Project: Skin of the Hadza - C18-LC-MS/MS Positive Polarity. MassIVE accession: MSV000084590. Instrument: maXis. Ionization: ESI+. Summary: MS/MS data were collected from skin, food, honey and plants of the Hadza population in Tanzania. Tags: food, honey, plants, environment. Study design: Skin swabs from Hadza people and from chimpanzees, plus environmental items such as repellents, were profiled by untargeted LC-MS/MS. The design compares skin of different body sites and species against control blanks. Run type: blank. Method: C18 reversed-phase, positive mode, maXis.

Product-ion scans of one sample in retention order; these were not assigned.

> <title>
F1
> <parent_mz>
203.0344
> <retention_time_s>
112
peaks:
95.0179, 360
98.9691, 376
138.0214, 376
141.0888, 344
143.9985, 903
158.0792, 352
162.0097, 999
177.9847, 551
180.0169, 376
188.0049, 431

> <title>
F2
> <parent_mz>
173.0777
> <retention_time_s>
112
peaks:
104.0042, 321
120.9714, 384
131.9306, 342
136.9374, 489
143.9918, 307
148.9969, 342
150.0177, 328
159.1458, 119
162.0560, 489
173.0802, 999

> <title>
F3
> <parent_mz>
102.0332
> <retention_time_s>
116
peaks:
79.0167, 303
84.9575, 139
88.0216, 999
89.0221, 133
89.0427, 46
91.0274, 156
97.0270, 234

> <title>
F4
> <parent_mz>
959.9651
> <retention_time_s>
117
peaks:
411.4274, 228
422.6534, 200
526.9259, 192
592.2817, 290
592.7124, 171
692.1580, 155
714.2744, 265
723.4429, 224
852.6564, 236
959.9675, 999

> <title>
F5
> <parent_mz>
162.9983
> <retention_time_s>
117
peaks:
84.9573, 395
98.9730, 389
125.9869, 305
131.0847, 270
139.9812, 999
140.0280, 305
140.9798, 368
143.9917, 395
151.9699, 361
162.9975, 853

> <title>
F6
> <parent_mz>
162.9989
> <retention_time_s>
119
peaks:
81.9447, 564
84.9596, 359
119.9655, 313
121.9773, 297
138.9879, 412
139.0793, 389
139.9810, 999
140.9827, 320
143.9967, 206
145.0508, 374

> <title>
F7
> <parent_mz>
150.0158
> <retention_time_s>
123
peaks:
84.9557, 322
87.0447, 472
131.9304, 291
131.9715, 315
132.0039, 732
136.0312, 535
150.0162, 999

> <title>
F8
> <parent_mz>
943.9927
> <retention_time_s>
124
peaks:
530.7036, 225
603.7473, 172
629.5321, 217
634.3951, 263
683.3531, 187
718.1921, 179
826.4478, 179
826.5050, 172
856.3895, 225
943.9960, 999

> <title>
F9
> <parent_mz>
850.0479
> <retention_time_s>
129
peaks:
245.9304, 395
261.9631, 362
472.6626, 370
516.8434, 338
684.6625, 362
717.0566, 338
807.9961, 999
808.0602, 644
809.0721, 427
850.0402, 653

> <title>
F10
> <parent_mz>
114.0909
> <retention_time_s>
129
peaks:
85.2144, 17
87.5855, 59
96.2935, 17
98.6312, 152
112.5278, 166
114.0898, 999

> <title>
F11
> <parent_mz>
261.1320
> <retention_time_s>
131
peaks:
84.9576, 450
143.9958, 364
160.9895, 331
162.0060, 708
180.0141, 311
189.9206, 370
208.9718, 410
223.8539, 397
230.9261, 390
261.1309, 999

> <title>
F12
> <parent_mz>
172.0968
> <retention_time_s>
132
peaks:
84.9596, 432
120.0330, 643
123.0402, 634
125.0597, 519
125.9864, 538
129.9764, 500
130.0058, 634
132.0042, 557
149.9402, 423
172.0946, 999

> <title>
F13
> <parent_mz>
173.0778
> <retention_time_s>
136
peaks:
87.0431, 387
122.0190, 403
131.9296, 403
136.9305, 395
141.0274, 395
141.9687, 387
145.1273, 372
150.0093, 999
167.9501, 403
173.0762, 488

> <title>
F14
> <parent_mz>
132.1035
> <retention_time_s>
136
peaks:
86.0936, 860
99.0127, 759
107.0206, 658
110.0196, 645
113.9650, 822
114.1025, 999
116.0219, 645
120.0242, 734
123.0026, 746
132.1035, 670

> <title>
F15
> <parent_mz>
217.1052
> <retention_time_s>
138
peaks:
87.0411, 266
140.9989, 214
144.0012, 243
158.0784, 395
158.9276, 219
173.0067, 247
189.9370, 224
193.0349, 224
194.9485, 300
217.1071, 999

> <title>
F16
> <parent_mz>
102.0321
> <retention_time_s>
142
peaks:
78.8727, 82
79.0174, 765
80.0175, 229
84.9568, 103
88.0224, 999
88.0549, 62
97.0273, 552
100.0331, 151

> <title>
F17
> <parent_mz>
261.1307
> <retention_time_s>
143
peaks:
122.0341, 538
141.0555, 586
144.0002, 509
162.0098, 980
201.9838, 528
204.0393, 451
221.0426, 480
234.0575, 500
250.2138, 720
261.1338, 999

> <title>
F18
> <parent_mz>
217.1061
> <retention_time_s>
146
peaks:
97.9884, 279
158.0869, 222
169.9657, 205
175.9427, 209
176.0165, 244
192.9465, 262
194.9477, 257
195.0066, 214
211.0202, 218
217.1068, 999

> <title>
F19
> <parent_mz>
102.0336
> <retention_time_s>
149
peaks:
79.0170, 613
79.0884, 93
82.0184, 32
84.9595, 85
88.0215, 999
91.0256, 77
97.0285, 347
100.0301, 104

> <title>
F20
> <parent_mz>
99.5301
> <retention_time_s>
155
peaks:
88.0204, 999
97.0302, 918

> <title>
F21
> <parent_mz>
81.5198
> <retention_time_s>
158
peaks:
79.0177, 999

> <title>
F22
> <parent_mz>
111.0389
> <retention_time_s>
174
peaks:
87.0041, 538
88.0212, 999
90.0099, 470
92.9210, 196
96.0050, 418
97.0324, 589
99.0125, 487
99.8931, 248
102.1210, 299
105.0144, 461

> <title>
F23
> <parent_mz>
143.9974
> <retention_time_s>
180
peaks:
75.0258, 999
84.9590, 489
98.9761, 648
99.0484, 659
104.0064, 446
122.0191, 850
125.9820, 648
127.0398, 584
130.0604, 765
143.9968, 510

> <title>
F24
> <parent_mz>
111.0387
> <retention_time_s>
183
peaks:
79.0158, 403
87.0021, 386
87.9859, 479
88.0232, 520
93.0742, 243
97.0260, 999
99.0090, 831
100.0301, 353

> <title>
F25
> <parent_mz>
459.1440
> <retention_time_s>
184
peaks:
159.0600, 211
183.0325, 205
227.0565, 249
240.8984, 225
241.0668, 999
242.0734, 218
265.9644, 235
267.1232, 198
320.0343, 215
358.3301, 205

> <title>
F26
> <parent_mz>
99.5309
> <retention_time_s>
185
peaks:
79.0159, 374
87.0024, 999
88.0204, 428
97.0302, 918
98.0062, 442

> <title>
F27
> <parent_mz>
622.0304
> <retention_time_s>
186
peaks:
244.9181, 333
247.9330, 272
254.0941, 263
289.9412, 225
310.0174, 352
318.9478, 310
436.8810, 291
496.8189, 239
531.4357, 286
622.0314, 999

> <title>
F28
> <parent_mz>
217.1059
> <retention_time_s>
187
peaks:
123.0447, 221
154.9875, 192
159.9396, 300
174.9582, 217
175.9431, 384
176.9282, 221
178.1255, 280
194.9470, 246
212.9515, 207
217.1035, 999

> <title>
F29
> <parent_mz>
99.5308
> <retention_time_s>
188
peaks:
77.9995, 449
79.0176, 543
87.0060, 476
88.0204, 751
89.0598, 54
90.0042, 147
97.0282, 999
97.9945, 315

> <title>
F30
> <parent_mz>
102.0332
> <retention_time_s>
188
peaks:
79.0189, 645
84.9577, 677
88.0219, 999
92.0415, 511
97.0305, 574
98.0319, 472
102.0346, 55

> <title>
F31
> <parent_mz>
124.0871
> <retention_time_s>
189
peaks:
84.9596, 358
99.0226, 278
101.0289, 385
102.9343, 112
106.8581, 144
124.0866, 999

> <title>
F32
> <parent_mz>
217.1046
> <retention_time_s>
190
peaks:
82.0329, 78
133.8537, 78
177.9901, 999
194.9401, 905
195.0681, 390
206.0223, 203
212.9050, 515

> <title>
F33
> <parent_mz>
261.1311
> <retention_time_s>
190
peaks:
82.0419, 237
134.0125, 261
158.0118, 229
162.0130, 297
179.9744, 265
201.0106, 185
221.0498, 185
235.0628, 237
248.0177, 205
261.1336, 999

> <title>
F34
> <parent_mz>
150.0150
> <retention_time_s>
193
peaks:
89.0598, 931
104.9715, 192
126.0688, 246
129.0147, 821
132.0007, 465
132.0448, 999
133.0084, 794
139.0440, 807
142.8703, 68

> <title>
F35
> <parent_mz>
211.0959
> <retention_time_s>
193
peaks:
109.0249, 794
139.9833, 684
145.9523, 999
147.9890, 712
166.9930, 890
167.9707, 835
175.0936, 766
185.9632, 753
194.9374, 807
206.9363, 766

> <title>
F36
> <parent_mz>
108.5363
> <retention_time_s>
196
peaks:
84.0823, 67
87.0034, 999
89.0093, 837
95.0433, 310
97.0262, 797
97.9887, 688
98.0101, 783
98.0226, 770
106.0358, 810
107.0228, 945

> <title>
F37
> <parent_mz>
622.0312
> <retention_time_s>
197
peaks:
261.9476, 273
340.1133, 279
352.9330, 257
398.3075, 311
443.9918, 284
460.3481, 273
477.9832, 339
481.0906, 246
505.1773, 289
622.0325, 999

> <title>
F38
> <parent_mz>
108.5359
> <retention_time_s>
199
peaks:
87.0005, 929
89.9365, 324
95.0103, 788
97.9912, 999
98.0123, 971
98.8961, 239
99.8952, 619

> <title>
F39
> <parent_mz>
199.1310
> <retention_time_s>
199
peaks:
131.9697, 274
153.0900, 228
156.1413, 447
156.9964, 194
159.9716, 548
173.0438, 185
180.1079, 240
188.1061, 253
194.9766, 181
199.1309, 999

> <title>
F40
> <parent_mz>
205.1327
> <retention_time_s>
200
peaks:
144.1054, 176
144.9988, 158
145.0748, 168
163.0042, 153
164.0746, 153
172.1035, 173
178.1159, 210
181.0136, 163
186.0096, 176
205.1330, 999

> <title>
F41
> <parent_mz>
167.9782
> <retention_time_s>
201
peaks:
84.9597, 473
98.9753, 799
105.9764, 589
107.9442, 704
121.0963, 589
123.1219, 641
125.9887, 610
126.9533, 579
162.0006, 547
167.9761, 999

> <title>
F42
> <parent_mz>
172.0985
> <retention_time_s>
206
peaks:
88.0086, 523
88.0478, 558
96.0792, 720
109.0999, 674
125.0954, 720
129.9879, 558
131.9991, 500
144.9599, 627
150.0170, 999
161.1060, 674

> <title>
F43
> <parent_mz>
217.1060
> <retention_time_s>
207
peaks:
144.9932, 242
156.9738, 251
158.0867, 205
172.9964, 228
176.0906, 233
190.9964, 278
193.0020, 233
193.0351, 269
195.0513, 224
217.1057, 999

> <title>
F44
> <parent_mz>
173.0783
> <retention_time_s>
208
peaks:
110.9830, 265
114.0918, 449
130.0057, 306
131.9717, 326
132.0070, 642
133.9709, 377
134.0399, 459
150.0116, 632
167.9500, 540
173.0758, 999

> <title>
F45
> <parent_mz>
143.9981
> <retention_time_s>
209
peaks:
83.9729, 336
84.9588, 999
93.0437, 214
119.9546, 313
122.0177, 473
125.9867, 442
126.9523, 359
131.9627, 359
141.0110, 389
143.9966, 427

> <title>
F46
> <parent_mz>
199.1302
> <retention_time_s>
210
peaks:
115.9792, 515
132.0016, 474
141.9546, 463
143.9991, 618
166.0029, 618
170.9740, 587
183.1461, 443
185.0210, 566
185.9932, 371
199.1302, 999

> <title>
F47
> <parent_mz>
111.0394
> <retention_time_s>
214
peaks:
79.0194, 478
79.0799, 100
87.0029, 999
88.0215, 828
97.0307, 342
99.0135, 478
106.0357, 285
107.0228, 385
111.0377, 464

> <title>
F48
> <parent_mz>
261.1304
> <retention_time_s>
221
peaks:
108.9941, 182
143.9969, 199
179.9960, 203
187.1232, 217
203.0315, 259
214.8389, 175
222.0112, 210
234.0675, 210
236.9447, 206
261.1329, 999

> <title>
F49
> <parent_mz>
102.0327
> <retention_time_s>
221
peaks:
79.0169, 755
84.9597, 65
88.0224, 999
91.0259, 80
97.0270, 319
100.0329, 89

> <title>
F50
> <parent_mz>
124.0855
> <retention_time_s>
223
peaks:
79.0514, 320
109.0334, 442
124.0867, 999

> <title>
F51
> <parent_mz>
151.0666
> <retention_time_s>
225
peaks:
89.0616, 753
109.0747, 615
125.9839, 630
128.9807, 599
137.0583, 968
146.0219, 661
146.0387, 753
147.0303, 784
149.0405, 569
149.0672, 999

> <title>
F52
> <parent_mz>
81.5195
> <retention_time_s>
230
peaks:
79.0157, 999
79.5968, 98

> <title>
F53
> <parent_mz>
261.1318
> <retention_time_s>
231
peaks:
143.9970, 250
157.9445, 148
162.0089, 210
185.0996, 121
203.0341, 140
212.1400, 134
220.0247, 148
221.0434, 142
239.1162, 137
261.1323, 999

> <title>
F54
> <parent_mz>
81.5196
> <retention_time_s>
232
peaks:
79.0166, 999
79.0302, 310

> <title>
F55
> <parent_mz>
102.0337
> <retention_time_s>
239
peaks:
79.0172, 999
84.9597, 347
86.0259, 374
88.0233, 849
91.0220, 394
97.0301, 503

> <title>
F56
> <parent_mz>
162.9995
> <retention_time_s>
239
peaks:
98.9713, 337
99.0662, 351
107.0680, 364
137.0540, 311
139.9827, 999
144.0003, 318
145.1131, 457
149.0676, 377
160.0830, 503
163.0033, 324

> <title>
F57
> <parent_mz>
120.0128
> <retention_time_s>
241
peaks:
87.0024, 402
89.9591, 416
92.0893, 250
97.0286, 805
106.0357, 999
108.0144, 860
120.0112, 708

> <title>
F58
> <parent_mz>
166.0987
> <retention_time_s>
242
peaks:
84.9582, 572
97.9927, 666
107.0619, 500
124.0836, 500
125.9892, 583
139.9813, 572
146.0439, 541
149.0749, 562
162.0132, 531
166.0996, 999

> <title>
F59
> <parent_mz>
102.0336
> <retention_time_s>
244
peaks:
79.0178, 288
84.9595, 47
88.0236, 999
91.0233, 153
97.0287, 316
100.0322, 155

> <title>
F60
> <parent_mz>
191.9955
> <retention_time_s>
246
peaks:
98.9612, 309
107.9564, 192
119.0525, 232
138.0050, 195
149.9376, 189
150.9667, 195
151.9749, 257
167.9776, 999
172.9553, 189
181.0668, 272

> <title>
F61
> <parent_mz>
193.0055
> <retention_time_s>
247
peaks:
97.9904, 510
105.9638, 583
107.0842, 635
124.0853, 531
151.9747, 853
160.0851, 687
170.9755, 718
174.9580, 999
176.0244, 520
177.0891, 593

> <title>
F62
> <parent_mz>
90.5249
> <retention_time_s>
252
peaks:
79.0141, 999
80.2312, 121
88.0217, 967
88.4230, 153
88.5221, 459
89.0204, 427
90.5236, 491

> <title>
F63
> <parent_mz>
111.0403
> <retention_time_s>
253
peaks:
79.0187, 999
83.0751, 61
87.0003, 658
87.0152, 244
88.0233, 804
97.0265, 585
98.0141, 451
100.0103, 731

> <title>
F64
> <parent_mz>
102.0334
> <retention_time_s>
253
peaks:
79.0159, 590
81.9482, 73
84.9595, 162
88.0220, 999
91.0244, 169
94.0899, 49
97.0273, 202
100.0043, 108
100.0322, 169

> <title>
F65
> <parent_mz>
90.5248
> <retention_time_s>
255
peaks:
79.0167, 443
82.9971, 289
87.0039, 331
87.9728, 353
88.0232, 999

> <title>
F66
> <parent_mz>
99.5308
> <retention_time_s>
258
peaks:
78.9859, 357
87.0022, 314
88.0195, 492
97.0089, 307
97.0294, 999
97.9865, 471

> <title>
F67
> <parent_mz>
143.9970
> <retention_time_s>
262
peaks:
84.8679, 662
84.9602, 999
101.9463, 630
102.0647, 500
102.9677, 576
104.0062, 510
121.9662, 510
122.0497, 619
125.9796, 586
140.9471, 510

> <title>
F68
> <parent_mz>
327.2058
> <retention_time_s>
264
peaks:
129.1592, 453
136.0765, 494
201.1626, 525
206.9220, 598
214.1170, 999
215.1262, 762
220.9188, 690
232.1454, 608
267.0460, 505
285.2773, 494

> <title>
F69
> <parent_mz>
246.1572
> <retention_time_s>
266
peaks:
82.0256, 497
145.0018, 256
169.9839, 251
172.0969, 256
175.1077, 266
182.9200, 446
186.1095, 440
187.1208, 999
188.1208, 476
213.0758, 266

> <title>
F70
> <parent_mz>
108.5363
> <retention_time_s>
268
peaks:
79.0176, 756
86.0239, 730
87.0031, 730
88.0233, 871
96.0108, 858
97.0292, 922
97.0578, 205
98.0180, 999
101.0308, 487

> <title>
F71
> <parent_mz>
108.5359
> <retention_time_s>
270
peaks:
79.0194, 675
87.0003, 837
89.1254, 203
98.0122, 999

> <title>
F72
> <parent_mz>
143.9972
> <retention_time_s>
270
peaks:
84.9591, 999
85.9630, 295
98.9671, 243
104.0076, 262
121.9639, 290
122.0164, 209
125.9851, 238
131.9580, 423
143.9989, 162

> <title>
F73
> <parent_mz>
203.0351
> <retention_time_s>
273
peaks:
98.9849, 375
101.0629, 391
101.9522, 391
106.9424, 450
142.9820, 549
143.9994, 616
162.0064, 999
162.9988, 425
169.1322, 483
197.0076, 391

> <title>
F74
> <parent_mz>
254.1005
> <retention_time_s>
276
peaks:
101.0610, 679
109.0978, 587
114.0951, 649
153.0938, 639
172.0971, 824
214.0084, 598
222.0168, 587
239.1519, 752
251.0927, 762
254.1036, 999

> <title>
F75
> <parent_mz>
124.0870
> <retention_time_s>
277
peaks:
83.0608, 298
91.0296, 350
100.0323, 311
106.9960, 215
109.0251, 232
109.0396, 285
113.0157, 210
114.0920, 241
116.9641, 237
124.0873, 999

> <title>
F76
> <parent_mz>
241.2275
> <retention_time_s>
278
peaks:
129.0529, 273
134.0078, 199
143.1224, 208
145.0124, 245
159.9684, 217
194.9514, 240
198.0645, 199
198.9861, 217
200.9739, 282
241.2246, 999

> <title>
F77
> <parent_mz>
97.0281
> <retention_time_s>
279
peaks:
96.0088, 617
96.9941, 548
97.0710, 999
97.5187, 656

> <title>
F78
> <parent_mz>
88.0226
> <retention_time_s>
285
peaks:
85.5157, 876
88.0215, 999

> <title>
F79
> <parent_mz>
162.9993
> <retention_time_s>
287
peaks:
97.9944, 289
118.0221, 75
121.9737, 490
135.1125, 302
139.9817, 999
140.0327, 283
144.9979, 195
151.0694, 390
162.9963, 214

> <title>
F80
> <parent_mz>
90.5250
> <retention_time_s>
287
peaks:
79.0213, 54
80.0141, 171
81.0149, 125
88.0232, 999

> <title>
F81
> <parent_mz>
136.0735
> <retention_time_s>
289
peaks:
77.0244, 18
96.0809, 150
97.9905, 75
99.1135, 136
116.9940, 193
123.0841, 50
124.0477, 161
133.0598, 185
133.0772, 57
136.0738, 999

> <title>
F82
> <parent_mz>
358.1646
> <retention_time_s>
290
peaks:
132.1111, 284
136.0755, 226
155.9317, 276
166.0974, 226
204.0009, 259
241.9340, 247
245.0765, 999
299.0815, 301
310.9562, 247
317.9225, 401

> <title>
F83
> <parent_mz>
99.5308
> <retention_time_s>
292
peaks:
79.0142, 218
86.0184, 584
88.0241, 999
93.0552, 310
97.0070, 394
97.0324, 676
98.0063, 528
98.0260, 331

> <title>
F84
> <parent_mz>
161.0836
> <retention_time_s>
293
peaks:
97.9650, 315
110.0217, 749
114.1259, 130
122.0409, 662
125.0441, 413
137.9920, 358
139.9867, 608
141.0708, 608
143.9968, 999
152.0829, 565

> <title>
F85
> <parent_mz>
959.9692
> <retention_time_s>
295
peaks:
165.0235, 460
398.8277, 328
521.6924, 421
525.6050, 328
748.0847, 390
800.1750, 546
822.0252, 421
886.7052, 343
903.2042, 328
959.9593, 999

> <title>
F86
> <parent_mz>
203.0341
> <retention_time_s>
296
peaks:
87.0412, 527
144.0002, 354
160.9822, 354
161.0959, 581
162.0063, 690
163.0003, 999
169.0005, 581
179.9424, 372
191.0157, 572
198.1373, 372

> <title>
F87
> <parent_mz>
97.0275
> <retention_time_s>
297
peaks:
78.9858, 484
79.0211, 999

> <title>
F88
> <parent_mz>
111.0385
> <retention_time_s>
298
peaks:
79.0158, 381
87.0014, 635
88.0219, 706
96.0100, 375
97.0270, 999
97.9923, 265
99.0155, 397
105.0162, 337
106.0354, 232
109.0206, 541

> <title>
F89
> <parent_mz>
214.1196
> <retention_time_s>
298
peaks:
125.9877, 999
136.9302, 417
151.9820, 538
167.0107, 472
172.9883, 779
184.0942, 648
190.0027, 582
195.1232, 637
196.1298, 659
196.9660, 428

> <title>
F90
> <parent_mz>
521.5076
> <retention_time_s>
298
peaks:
229.9240, 576
255.1526, 652
288.9261, 912
299.9311, 597
373.0667, 640
399.9743, 662
415.3967, 749
448.0674, 717
498.5037, 999
507.5019, 673

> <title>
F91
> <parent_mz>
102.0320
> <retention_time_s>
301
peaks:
79.0158, 999
84.9589, 257
88.0217, 866
89.0166, 243
91.0256, 281
97.0289, 985
98.0299, 304
98.0614, 62
100.0302, 342

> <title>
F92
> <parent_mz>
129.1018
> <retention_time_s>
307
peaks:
98.0260, 322
117.1383, 41
129.1012, 999

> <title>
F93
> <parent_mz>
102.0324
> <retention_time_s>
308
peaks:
79.0177, 825
79.0318, 181
84.9599, 167
87.9786, 174
88.0226, 999
88.1222, 61
91.0351, 188
94.0937, 78
97.0301, 501
100.0302, 218

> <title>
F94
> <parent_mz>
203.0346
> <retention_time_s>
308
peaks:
130.0624, 660
131.0665, 477
142.0611, 651
147.0955, 504
159.9671, 706
162.0035, 999
178.9861, 513
179.1191, 651
180.0303, 678
203.0338, 431

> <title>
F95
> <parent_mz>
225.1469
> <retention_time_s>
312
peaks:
101.9524, 345
114.0914, 999
114.9579, 592
126.9791, 345
130.0851, 389
136.0733, 460
143.9994, 442
160.9846, 336
162.0079, 318
182.1922, 433

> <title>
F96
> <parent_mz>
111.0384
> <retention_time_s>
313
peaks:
87.0003, 491
88.0223, 543
91.0256, 596
97.0279, 999
99.0166, 324
99.0324, 333
99.0918, 175
99.1235, 184
100.0122, 517
111.0396, 579

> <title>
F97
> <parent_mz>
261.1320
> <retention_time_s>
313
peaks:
110.1071, 263
141.0014, 263
143.9965, 234
191.0925, 167
197.0025, 171
204.0151, 268
221.0843, 209
235.1357, 188
251.1270, 301
261.1342, 999

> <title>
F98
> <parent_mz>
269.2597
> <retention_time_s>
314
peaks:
111.1168, 97
180.8871, 95
188.9187, 106
198.1254, 87
202.9114, 100
211.1700, 108
219.1369, 102
221.9359, 83
227.1734, 85
269.2605, 999

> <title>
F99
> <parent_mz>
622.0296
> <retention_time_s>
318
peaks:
221.9831, 531
311.1340, 358
398.1504, 331
411.9828, 379
429.9836, 351
455.5080, 455
465.4184, 407
538.2064, 386
594.2072, 413
622.0307, 999

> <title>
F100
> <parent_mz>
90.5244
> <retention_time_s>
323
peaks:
79.0163, 556
88.0200, 999
90.5214, 227

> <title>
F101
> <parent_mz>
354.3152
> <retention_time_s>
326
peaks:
211.1811, 684
230.8344, 500
240.0839, 489
249.8984, 521
256.1093, 510
300.9224, 576
320.2530, 999
321.9715, 576
331.3004, 717
336.2755, 586

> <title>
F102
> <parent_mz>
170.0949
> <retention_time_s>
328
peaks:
93.0585, 139
107.8917, 20
111.0557, 201
148.0342, 98
149.0640, 242
153.9510, 160
163.1782, 82
170.0950, 999

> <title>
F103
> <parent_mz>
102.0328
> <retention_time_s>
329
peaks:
79.0163, 664
79.0734, 47
84.9590, 151
88.0219, 999
88.1049, 84
89.0207, 144
91.0289, 122
96.1291, 168
97.0264, 299
100.0316, 195

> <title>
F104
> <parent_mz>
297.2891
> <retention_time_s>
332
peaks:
95.0815, 340
107.0469, 333
107.0634, 384
109.1014, 333
145.1244, 602
184.1478, 333
196.9796, 352
229.1555, 435
248.0825, 416
297.2911, 999

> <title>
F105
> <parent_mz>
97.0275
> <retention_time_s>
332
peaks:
96.0066, 454
97.0741, 999

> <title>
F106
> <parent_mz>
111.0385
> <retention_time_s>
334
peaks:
97.0269, 999
98.9826, 647
99.0122, 633

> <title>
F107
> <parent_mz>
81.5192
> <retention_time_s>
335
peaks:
79.0173, 999

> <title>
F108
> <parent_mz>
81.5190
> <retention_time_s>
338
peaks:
79.0173, 999

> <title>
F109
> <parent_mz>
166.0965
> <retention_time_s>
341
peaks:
84.9579, 432
123.9317, 228
124.0874, 999
125.0787, 330
125.9849, 786
131.0701, 233
141.9771, 296
143.9972, 238
156.0845, 306
166.0955, 897

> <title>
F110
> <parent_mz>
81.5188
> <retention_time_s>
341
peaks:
79.0150, 999

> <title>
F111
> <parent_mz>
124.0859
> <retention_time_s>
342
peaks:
91.0251, 153
100.0315, 230
106.0431, 216
112.0342, 141
113.0339, 150
124.0863, 999

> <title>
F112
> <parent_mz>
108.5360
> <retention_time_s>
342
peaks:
88.0247, 999
89.0630, 463
98.0165, 941
106.0349, 666

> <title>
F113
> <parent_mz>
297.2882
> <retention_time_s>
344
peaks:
178.9292, 225
186.1113, 247
210.0787, 225
236.8968, 225
237.9200, 211
251.0500, 234
251.2516, 266
279.1910, 252
279.2375, 270
297.2866, 999

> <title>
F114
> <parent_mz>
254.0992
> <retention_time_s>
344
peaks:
89.0536, 173
125.1367, 166
127.0052, 169
172.0985, 999
185.9757, 162
186.1085, 162
188.0393, 198
212.9152, 194
235.1345, 166
254.1020, 603

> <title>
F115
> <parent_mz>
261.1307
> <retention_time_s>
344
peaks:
83.0856, 999
159.0597, 857
179.0036, 662
180.0239, 480
183.0885, 558
217.1015, 558
221.0535, 675
222.0419, 766
235.1314, 739
261.1320, 973

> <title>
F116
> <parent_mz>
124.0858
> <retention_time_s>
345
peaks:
100.0297, 168
105.9532, 102
108.0695, 148
109.0369, 159
124.0862, 999

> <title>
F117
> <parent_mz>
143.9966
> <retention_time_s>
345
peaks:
84.9583, 539
97.9901, 294
101.9980, 215
102.0602, 306
102.9722, 251
114.0298, 313
121.9634, 264
131.9692, 233
142.0391, 337
143.9935, 999

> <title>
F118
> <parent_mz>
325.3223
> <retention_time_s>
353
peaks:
168.1410, 286
211.0640, 233
212.0906, 286
266.2607, 252
277.8591, 252
281.1397, 228
283.0063, 267
285.2765, 267
304.6884, 325
325.3199, 999
